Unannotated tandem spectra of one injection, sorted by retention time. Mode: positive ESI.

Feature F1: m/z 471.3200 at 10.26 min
+++ (>50%): 468.3438 469.3099 334.3242 469.2068 468.4169. ++ (15-50%): 287.1613 321.1629 172.9620 387.7906 468.9651 230.9222 451.2640 205.1217 409.1763 409.2139 468.5399 402.9471 432.9725 345.0098 390.1867 286.8246 406.0113.

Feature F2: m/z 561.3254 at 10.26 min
+++ (>50%): 559.3730 561.3220 559.5181. + (<15%): 515.3199 158.9637 145.0854 519.2502 457.2765 479.3183 519.0448 518.3215 282.2791 416.2861 226.9586 559.3002 189.1295 309.3302 558.3738 533.1606 281.2889 351.0783 96.0431.

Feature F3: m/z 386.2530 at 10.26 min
+++ (>50%): 384.2803 386.2554 341.1943. ++ (15-50%): 281.1850 172.0317 237.1453 283.1698 340.9772 156.1421 344.9889 179.9092 253.8727.

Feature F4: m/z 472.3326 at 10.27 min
+++ (>50%): 472.3361. ++ (15-50%): 404.9732 327.1789 301.2506 430.9707 355.2244 427.2874 359.9535. + (<15%): 469.3798 455.3142 470.3547 133.9753 336.8934 470.3844 161.0141 392.9902 336.9774 305.0055 386.9631 272.8040 305.9648 145.0586.

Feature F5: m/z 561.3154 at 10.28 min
+++ (>50%): 559.3839. ++ (15-50%): 559.5205 515.3242. + (<15%): 516.3372 289.1313 519.0070 124.0859 138.0202 391.8731 419.2416 491.9207 341.1877 87.0450 424.7952 125.0675 394.0588 394.9246 422.9299 393.2026 503.2808 508.5829 517.3251.

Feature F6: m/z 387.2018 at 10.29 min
+++ (>50%): 387.2005. ++ (15-50%): 385.2592. + (<15%): 90.9764 327.2757 341.1910 220.9869 283.1465 347.0271 378.7510 383.2526 81.0294 249.1821 329.1547 342.2105 344.9803 194.0904 243.1136 384.9804 218.9136 254.0108.

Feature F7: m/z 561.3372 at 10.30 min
+++ (>50%): 559.3814. ++ (15-50%): 559.5142. + (<15%): 519.2593 248.1595 520.9728 90.9765 282.2766 135.1167 264.9669 233.1798 544.2936 80.9445 165.9208 281.2944 212.9774 216.9350 361.0410 529.2930 145.0868 295.1773 400.2420 518.3349.

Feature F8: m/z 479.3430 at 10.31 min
+++ (>50%): 311.1302 124.9373. ++ (15-50%): 463.4097 430.2898 447.4061 217.0814 130.1005 176.0628 395.2188 82.9437 98.9743 116.9903 477.3180 90.9767 436.3997 471.0842.

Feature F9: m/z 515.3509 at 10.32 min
+++ (>50%): 515.3510. + (<15%): 469.3148 476.0114 479.3397 84.0480 513.3937 363.0059 148.9314 254.9872 512.3445 210.1081 327.1972 483.3637 144.9864 281.1738 98.9822 293.2952 175.0253 385.9654 134.9970 279.0977 377.1394.

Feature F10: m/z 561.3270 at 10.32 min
+++ (>50%): 561.3254 559.3795 559.5175. + (<15%): 515.3109 310.3069 546.3956 457.2818 176.9739 457.0256 158.9613 522.9479 488.3615 558.5320 124.9338 200.1026 326.8797 454.0257 313.2973 558.3024 480.2975 505.2814 529.3041.

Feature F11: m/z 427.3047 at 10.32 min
+++ (>50%): 427.2984. + (<15%): 425.1987 204.1004 149.0965 290.9690 226.9434 113.1281 425.3160 90.9768 341.0901.

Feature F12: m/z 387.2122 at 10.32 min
+++ (>50%): 385.2527 341.1920. ++ (15-50%): 385.2885 283.1477 342.2003 133.0860 285.1126 280.9594 340.2227 384.4300 281.1221 239.9791. + (<15%): 344.3008 295.1917 338.3426.

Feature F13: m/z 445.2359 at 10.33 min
+++ (>50%): 445.2355. ++ (15-50%): 443.2974 443.3410. + (<15%): 399.2360 400.2577 189.0871 240.0233 268.9941 426.2146 158.9691 264.1949 376.9867 402.2467 369.2296 374.0745.

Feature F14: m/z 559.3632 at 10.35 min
+++ (>50%): 203.1256 557.3705. ++ (15-50%): 311.2893 515.3218 487.6756 556.4341 84.0448 519.2553 551.7410 133.0920 348.8472 415.2371 261.0655 366.2301 124.0866 515.2733 377.1717 516.3325 520.2693 145.0909 226.1190 359.2140.

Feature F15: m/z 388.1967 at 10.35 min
+++ (>50%): 388.1999 341.1940. ++ (15-50%): 386.2590 329.1193 385.2618 247.0840 133.0957 222.9596 386.3289 200.0629 80.9484 254.9878 89.0595 343.2002. + (<15%): 283.2632 319.9963 344.9706 362.7901.

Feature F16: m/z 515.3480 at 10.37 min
+++ (>50%): 515.3528. + (<15%): 431.0152 513.3364 457.3292 512.3680 391.2734 90.9739 449.1962 125.9796 171.1360 326.9478 457.2916 513.3719 239.0843 381.2943 400.9753 475.0036 311.3448 443.3067 446.3363 473.3057 512.4905.

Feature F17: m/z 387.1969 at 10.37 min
+++ (>50%): 387.1986. ++ (15-50%): 385.2549. + (<15%): 342.1956 385.2219 341.1906 330.3372 384.2758 385.1922 385.1051 182.1911 326.9456 318.9776.

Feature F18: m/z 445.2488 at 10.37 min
+++ (>50%): 445.2422. + (<15%): 399.2374 443.3391 443.3003 443.0242 390.7115 276.0957 307.0156 236.0787 404.8439 413.3162 341.1792 358.1987 308.9599 252.8702 343.1495 372.2481 376.9622 206.1984 207.8770 442.3565 260.9586.

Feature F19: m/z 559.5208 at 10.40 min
+++ (>50%): 559.5211. ++ (15-50%): 87.0455 457.2674 556.3810. + (<15%): 458.2835 515.3101 203.1243 283.2629 519.2582 440.3024 536.3760 183.0634 520.2670 557.3854 495.3026 311.3049 432.2827 513.0230 101.0712 222.9712 477.0067 356.0551.

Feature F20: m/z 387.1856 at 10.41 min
+++ (>50%): 385.2563. ++ (15-50%): 341.1823 217.0469 101.0673 260.8930 384.2784 318.9950 385.0451. + (<15%): 193.1044 217.7944 385.1800.

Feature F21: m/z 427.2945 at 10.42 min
+++ (>50%): 425.2824 90.9731 89.0594 187.0361 245.1448. ++ (15-50%): 425.0806 387.2521 121.0970 195.0971 358.9443 425.1349 368.2311 369.1641 285.9372 314.9287.

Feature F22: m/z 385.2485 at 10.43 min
+++ (>50%): 383.2802 341.1956. ++ (15-50%): 338.3345 381.3447 193.0836 87.0394 382.9941 383.1696 190.0122 283.1529.

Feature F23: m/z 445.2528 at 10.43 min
+++ (>50%): 443.3391 443.2935. ++ (15-50%): 399.2370 80.9472 400.2446 250.1332 384.3765 387.2192 354.1803. + (<15%): 213.1532 402.2999 342.7711 397.1320 443.2017 222.9735 443.2467 172.9743 377.2238 263.1516 401.1588.

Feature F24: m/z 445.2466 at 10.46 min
+++ (>50%): 445.2411. ++ (15-50%): 443.2964. + (<15%): 443.3336 399.2384 133.0827 218.9081 278.9590 394.9991 190.8977 231.1676 380.2540 400.2177 212.0579 347.1552 399.2116 378.2379 204.1311 438.3559 343.2064 357.1838 440.7489 429.9455.

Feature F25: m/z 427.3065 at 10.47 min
+++ (>50%): 427.3018. + (<15%): 425.2907 315.1851 90.9755 133.1029 190.9101 184.0779 82.9450 424.9678 425.3990 367.1328 387.2363 359.2234 365.1550 299.2343 357.1479 242.2903.

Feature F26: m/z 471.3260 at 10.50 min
+++ (>50%): 471.3293. + (<15%): 468.4428 262.9249 273.1181 132.9855 360.6599 468.3723 301.1333 469.1691 138.9074 228.9917 469.3016 402.2017.

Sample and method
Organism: Homo sapiens
Instrument: maXis impact HD
Preparation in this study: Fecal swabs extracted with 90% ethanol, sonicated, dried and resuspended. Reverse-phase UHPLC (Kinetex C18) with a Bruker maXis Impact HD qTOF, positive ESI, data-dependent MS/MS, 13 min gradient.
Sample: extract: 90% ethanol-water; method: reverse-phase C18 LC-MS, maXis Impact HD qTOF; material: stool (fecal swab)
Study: American Gut Phase 1 - Metabolomics
Tags: human, stool, fecal, metabolome
